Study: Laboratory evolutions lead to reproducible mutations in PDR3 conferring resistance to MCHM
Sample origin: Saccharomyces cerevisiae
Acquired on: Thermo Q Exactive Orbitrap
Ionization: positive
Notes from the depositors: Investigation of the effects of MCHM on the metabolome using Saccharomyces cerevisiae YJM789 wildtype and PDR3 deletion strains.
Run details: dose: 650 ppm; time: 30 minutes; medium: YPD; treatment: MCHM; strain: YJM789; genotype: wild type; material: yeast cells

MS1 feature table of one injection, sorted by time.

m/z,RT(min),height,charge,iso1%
222.614,2.67,2.4e6,-,-
324.172,2.67,1.9e6,-,-
237.619,2.67,1.8e6,-,-
279.666,2.67,1.7e6,-,-
432.245,2.67,1.7e6,1,22
584.341,2.67,1.4e6,-,-
644.337,2.67,1.4e6,-,-
554.305,2.67,1.3e6,1,28
238.640,2.67,1.2e6,-,-
553.765,2.67,8.7e5,-,-
134.574,2.67,8.6e5,-,-
143.118,2.67,7.1e5,-,-
245.647,2.67,7.0e5,-,-
356.685,2.67,7.0e5,-,-
82.058,2.67,6.5e5,-,-
406.225,2.67,6.3e5,-,-
238.148,2.67,5.7e5,-,-
114.563,2.67,5.7e5,-,-
444.221,2.67,5.5e5,-,-
171.113,2.67,5.4e5,-,-
198.088,2.67,5.0e5,-,-
305.153,2.67,4.7e5,-,-
79.569,2.67,4.5e5,-,-
208.635,2.67,4.2e5,-,-
203.601,2.67,4.2e5,-,-
173.111,2.67,3.8e5,-,-
274.158,2.67,3.8e5,-,-
251.156,2.67,3.7e5,-,-
100.076,2.67,3.5e5,-,-
388.255,2.67,2.6e5,-,-
86.061,2.67,2.5e5,-,-
201.991,2.67,2.3e5,-,-
361.209,2.67,2.2e5,-,-
146.081,2.68,2.0e6,-,-
602.291,2.68,1.6e6,2,38
194.632,2.68,1.1e6,2,21
625.342,2.68,8.4e5,-,-
664.828,2.68,7.8e5,-,-
158.105,2.68,5.8e5,-,-
185.614,2.68,5.4e5,-,-
